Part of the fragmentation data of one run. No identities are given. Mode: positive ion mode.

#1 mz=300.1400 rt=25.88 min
88.966:220 168.074:76 168.988:322 185.217:283 204.022:64 240.063:999 240.987:50 264.166:209 282.326:496

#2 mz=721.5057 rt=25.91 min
308.294:74 309.298:41 343.055:359 469.195:817 595.336:999

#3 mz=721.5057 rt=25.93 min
469.188:113 595.312:999 702.694:116 703.724:178

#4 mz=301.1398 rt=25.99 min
245.078:11 301.142:999

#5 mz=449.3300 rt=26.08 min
107.988:171 133.001:162 140.149:145 149.023:692 150.027:446 231.983:288 232.983:707 249.991:252 250.994:300 267.834:176 288.047:372 289.046:999 291.997:198 293.004:269 306.057:364 307.057:449 318.983:325

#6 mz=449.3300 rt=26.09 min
85.042:398 141.169:945 149.067:112 150.008:71 179.139:67 195.048:72 252.224:61 259.159:46 264.227:56 265.081:45 285.240:62 289.229:318 290.182:738 291.121:999 293.067:240 294.091:45 301.173:54 307.257:134 308.142:295 309.226:522 318.949:76 349.102:49 364.310:79 366.980:48 368.936:48 389.152:157 390.159:153 391.002:201 392.058:118 393.078:294 393.999:91 421.429:52 430.412:53 431.298:397 432.001:169 433.207:154

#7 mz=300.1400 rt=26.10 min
135.104:274 199.164:385 200.039:316 211.080:305 240.119:190 245.112:594 248.256:494 254.256:421 282.268:593 283.159:999

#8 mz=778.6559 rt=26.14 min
121.101:116 133.086:127 135.050:73 172.037:68 193.017:142 194.111:84 209.011:180 221.047:999 222.020:62 237.042:506 239.060:144 253.038:202 255.053:110 312.744:59 404.029:72 473.328:93 507.437:190 521.455:137 633.293:71 680.133:70 716.629:83

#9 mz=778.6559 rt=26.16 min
731.517:53 743.594:999 760.635:107 761.590:227

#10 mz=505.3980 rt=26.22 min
174.148:57 193.061:52 253.018:514 266.298:58 269.156:58 270.789:70 281.022:51 297.226:53 321.051:52 329.279:107 355.119:50 387.039:97 391.372:127 392.976:82 399.084:75 400.900:45 407.147:82 409.687:51 419.452:76 420.503:93 421.310:86 423.108:75 428.219:52 445.170:311 446.162:123 447.074:382 459.290:87 462.218:44 463.180:61 469.340:144 470.233:47 487.289:999 488.292:477 496.025:145 496.929:689 499.165:51

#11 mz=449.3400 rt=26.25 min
149.023:586 150.027:331 158.154:215 222.060:146 231.982:477 232.983:571 249.992:273 250.993:319 288.042:300 289.046:999 293.006:366 306.056:191 307.056:638 318.986:168

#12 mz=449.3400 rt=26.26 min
85.119:270 100.033:175 142.189:606 143.128:150 255.272:45 288.056:122 289.108:525 290.095:934 291.230:999 292.332:129 292.999:179 293.956:61 296.126:52 301.233:103 307.122:113 308.258:316 309.117:378 310.950:79 319.210:79 333.145:60 347.932:88 351.226:48 353.253:56 363.122:47 364.135:67 365.325:67 389.169:311 390.196:121 391.115:97 393.127:171 393.946:77 406.465:45 407.190:64 431.214:465 432.304:203 440.903:63

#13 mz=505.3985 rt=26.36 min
174.196:103 193.070:93 226.934:63 253.021:372 266.738:107 268.911:127 282.897:110 329.273:174 341.267:122 361.783:79 377.151:69 386.956:56 393.140:131 417.329:78 419.400:56 420.072:136 421.037:56 428.923:92 431.131:163 445.055:422 446.063:242 447.118:386 447.969:57 460.997:103 463.072:133 467.204:57 469.179:123 470.124:56 476.347:69 478.501:94 486.490:97 487.402:999 488.399:354 495.747:72 496.769:824 497.446:111

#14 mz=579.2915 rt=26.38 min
301.169:999 561.520:42

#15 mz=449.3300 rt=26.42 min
149.023:703 150.025:289 157.805:171 177.090:134 211.002:146 231.983:293 232.984:584 249.993:223 250.995:220 257.088:137 285.097:148 288.044:220 289.047:999 290.044:195 293.004:289 306.057:167 307.056:568 318.872:150 318.983:228

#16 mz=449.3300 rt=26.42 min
85.057:479 100.134:164 141.134:800 142.118:765 143.182:273 149.040:148 225.104:57 288.332:64 289.187:352 290.225:999 291.260:970 292.210:118 293.069:148 307.165:102 308.315:436 309.277:240 311.209:53 318.960:59 319.924:68 337.237:104 365.188:74 378.385:70 387.380:59 389.160:384 390.062:79 390.946:294 391.654:127 393.223:227 394.229:92 403.345:100 407.901:82 413.253:203 431.319:496 432.482:148 433.120:89 439.869:56

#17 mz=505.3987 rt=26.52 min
126.924:69 174.144:83 237.116:84 252.939:645 267.008:63 268.964:57 301.228:75 321.159:89 329.293:86 342.896:100 351.238:67 365.927:77 384.854:71 386.957:81 388.101:175 403.284:125 417.347:58 419.824:127 420.857:94 429.385:76 431.317:100 445.108:446 446.154:141 447.033:341 448.038:84 449.372:71 461.141:67 463.068:70 463.864:69 469.073:130 471.144:57 477.454:71 487.295:972 488.154:310 488.838:104 496.982:999

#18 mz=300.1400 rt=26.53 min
157.100:114 224.026:397 240.036:999 255.877:189 282.127:450

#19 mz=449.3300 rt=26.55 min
107.016:110 149.023:494 150.027:280 215.224:115 231.982:316 232.983:503 249.991:206 250.996:325 275.799:111 288.045:267 289.046:999 293.005:217 306.057:166 307.056:482 311.020:143 318.985:219 362.791:117 428.515:110 433.006:107

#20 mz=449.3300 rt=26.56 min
83.002:50 85.111:355 99.120:238 141.096:840 142.098:709 149.047:65 288.240:66 289.272:274 290.163:651 291.157:999 292.055:75 292.949:230 294.044:52 301.207:61 308.176:341 309.224:308 311.226:153 319.064:81 333.060:50 343.269:65 349.189:73 361.270:81 367.217:66 387.381:50 389.133:240 389.979:93 391.186:204 392.064:101 393.060:323 405.151:74 407.382:87 411.300:46 413.191:192 430.710:42 431.349:560 432.232:103

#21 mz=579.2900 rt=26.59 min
301.103:999 561.399:41

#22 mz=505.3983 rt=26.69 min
193.150:36 221.018:36 253.157:425 269.081:95 271.073:45 321.066:36 329.355:56 349.293:67 361.956:51 363.120:53 370.427:50 383.432:37 386.800:130 387.936:37 389.132:38 391.957:45 393.320:82 417.417:99 420.289:36 423.179:57 429.220:64 431.443:69 445.281:274 446.126:114 447.158:304 448.183:68 459.310:40 461.288:43 462.080:56 463.116:109 469.164:130 486.537:124 487.526:690 488.555:192 497.071:648 505.401:999

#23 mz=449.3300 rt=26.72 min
102.030:114 145.164:101 149.023:354 150.026:319 170.966:129 231.982:347 232.983:414 244.198:90 249.991:119 250.994:228 288.043:330 289.046:999 293.004:337 306.054:185 307.056:570 310.022:97 318.984:236 337.014:86 394.935:87 394.965:97

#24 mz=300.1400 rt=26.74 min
126.041:218 192.034:100 211.264:207 240.051:86 254.254:295 264.068:127 282.292:999

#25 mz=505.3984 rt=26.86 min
207.153:87 249.990:82 253.073:999 265.284:74 266.777:82 269.207:185 283.147:183 323.232:78 329.300:111 343.218:155 367.295:72 389.046:137 391.333:120 392.917:114 419.363:72 423.230:141 427.140:102 429.312:89 430.827:69 431.469:99 444.442:119 445.481:356 446.363:229 447.156:446 448.051:206 461.352:70 463.329:128 469.039:112 469.909:153 486.876:204 487.510:916 488.367:264 489.151:77 493.189:73 497.152:450 499.043:127

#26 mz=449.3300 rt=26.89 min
104.095:109 104.099:106 149.023:561 150.026:365 231.982:365 232.984:682 236.858:159 238.048:154 249.992:311 250.995:345 288.041:214 289.046:999 292.002:160 293.005:498 306.059:244 307.057:582 311.017:176 318.983:306 337.232:177 355.966:133 389.193:124 391.254:140

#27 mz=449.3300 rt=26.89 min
85.121:353 99.134:299 100.136:105 149.098:60 150.112:86 237.105:47 285.032:73 289.174:521 290.168:914 291.194:999 292.210:221 293.147:228 301.134:47 307.246:64 308.371:316 309.328:444 311.044:101 311.759:63 326.850:44 331.241:95 333.925:48 337.305:129 349.163:137 364.886:50 367.210:173 373.181:100 389.210:273 390.293:93 391.146:274 393.034:632 394.318:57 407.866:80 412.401:45 431.254:713 432.381:281 433.185:106

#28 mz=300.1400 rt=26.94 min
131.070:260 159.138:377 217.275:491 237.183:242 244.127:692 245.163:213 267.191:999 272.086:747

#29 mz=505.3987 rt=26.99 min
135.099:71 137.172:71 211.175:100 252.988:889 268.925:165 280.961:102 293.082:83 321.119:78 329.246:226 335.196:76 341.014:141 363.916:120 373.291:81 389.896:92 392.817:111 411.363:95 417.199:229 421.234:86 423.850:83 427.700:72 429.365:72 431.341:83 445.226:401 446.215:158 447.251:501 448.062:140 461.217:122 467.330:80 469.402:339 473.384:83 477.553:104 486.461:97 487.401:999 488.407:294 491.105:111 496.928:725

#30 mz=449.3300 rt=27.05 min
149.023:427 150.026:217 159.192:91 169.964:123 215.072:131 231.982:235 232.983:614 249.994:180 250.994:355 266.886:106 288.046:232 289.046:999 292.002:174 293.005:146 301.142:139 306.055:198 307.057:488 318.984:155 362.909:105 377.434:102

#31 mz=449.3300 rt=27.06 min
86.086:129 99.120:243 100.109:141 141.095:774 142.133:786 143.171:159 150.077:108 151.056:80 289.187:469 290.172:798 291.151:999 292.070:150 293.000:196 295.117:93 301.181:122 307.227:203 308.280:315 309.227:386 318.215:65 319.014:101 333.097:92 334.009:65 335.364:84 375.458:85 388.998:148 389.899:208 391.231:332 392.100:175 393.041:442 394.109:68 403.296:67 406.979:82 413.151:179 430.460:177 431.354:395 432.062:204

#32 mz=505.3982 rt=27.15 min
174.170:67 175.016:59 225.085:68 227.049:62 237.178:75 252.995:848 267.110:113 269.052:148 297.215:75 321.135:96 322.809:68 351.141:87 365.279:92 386.935:186 393.070:75 407.492:61 417.830:65 421.173:71 422.039:59 423.078:130 424.038:69 431.213:81 441.337:69 444.452:82 445.331:389 446.201:91 447.147:379 448.422:95 463.195:79 468.910:92 469.556:75 471.378:82 486.371:140 487.330:999 488.244:441 497.060:521

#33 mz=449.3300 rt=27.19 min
119.133:95 126.072:109 131.103:99 149.023:345 150.027:166 171.050:108 187.976:146 227.872:81 231.981:252 232.983:666 249.991:195 250.994:368 288.044:399 289.046:999 291.784:104 292.004:244 293.005:292 299.152:105 306.055:153 307.057:482 318.986:286 333.776:112 348.947:108

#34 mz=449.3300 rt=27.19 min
86.117:255 99.064:197 99.983:232 141.069:654 142.083:481 149.190:52 287.251:63 289.171:437 290.130:999 291.159:810 291.967:169 292.996:173 293.937:62 299.232:57 307.275:120 308.330:154 309.252:328 333.085:78 349.246:75 369.370:87 375.227:66 387.333:56 389.116:138 390.333:76 391.223:119 392.041:55 393.071:354 394.009:82 404.302:71 411.188:66 413.277:117 414.152:157 417.283:63 431.283:398 432.291:240 433.179:63

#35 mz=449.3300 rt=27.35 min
133.178:108 146.903:95 149.023:296 150.026:260 183.833:114 231.983:308 232.983:403 249.993:224 250.994:321 269.059:89 288.045:284 289.046:999 293.005:349 306.054:176 307.057:609 318.985:171 397.023:94 405.695:104

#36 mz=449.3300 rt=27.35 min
99.129:278 141.104:978 142.144:683 149.033:72 223.204:58 289.222:404 290.152:714 291.120:999 292.209:193 293.095:111 307.241:146 308.183:138 309.193:204 318.037:68 319.084:128 336.976:45 348.149:95 349.170:139 367.160:53 372.968:42 375.372:42 389.154:172 390.058:125 391.204:169 391.993:292 393.165:633 394.030:63 404.911:80 413.083:78 431.389:360 432.288:117 433.120:59

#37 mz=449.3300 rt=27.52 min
95.927:104 131.137:99 149.023:392 150.027:181 169.048:101 169.965:98 170.819:102 172.057:81 197.868:88 231.982:286 232.983:507 250.993:362 288.045:282 289.046:999 292.005:146 293.004:269 306.052:237 307.056:672 311.015:160 318.746:87 318.983:217 402.822:104 446.817:102

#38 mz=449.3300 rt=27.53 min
99.134:282 142.097:778 143.170:105 149.019:86 171.018:45 232.057:52 246.209:46 265.109:63 288.157:67 289.214:415 290.138:999 291.177:941 291.998:229 293.011:404 294.295:50 301.283:74 308.191:345 309.316:102 337.171:76 349.049:136 365.257:44 367.058:57 372.460:63 375.234:94 389.340:344 390.012:101 391.270:270 392.166:145 393.192:361 394.275:95 413.327:77 414.383:54 428.083:62 431.367:599 432.188:335 433.059:67

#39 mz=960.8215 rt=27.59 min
168.944:197 182.959:162 184.939:212 208.975:323 210.991:200 222.991:203 225.006:344 226.986:302 229.001:172 237.006:590 239.022:553 241.001:198 243.017:220 251.022:254 253.038:226 255.017:474 309.278:386 419.210:309 421.225:939 437.220:167 439.236:999 440.237:172 461.256:212 473.293:256 477.288:220 489.288:254 491.303:397 505.320:164 655.495:420 671.491:227 673.507:884 674.510:254 691.517:656 692.520:180 907.777:193 925.787:240

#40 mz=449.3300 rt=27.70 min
122.020:82 149.023:425 150.027:243 151.030:91 188.943:85 204.148:89 221.758:85 224.186:98 231.982:362 232.984:423 244.046:70 249.991:181 250.994:301 288.044:223 289.046:999 290.049:109 291.998:103 293.004:342 306.054:183 307.058:459 318.983:174

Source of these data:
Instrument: LTQ Velos ETD
Method: LC-MS/MS lipidomics, positive mode
Run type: blank
Title: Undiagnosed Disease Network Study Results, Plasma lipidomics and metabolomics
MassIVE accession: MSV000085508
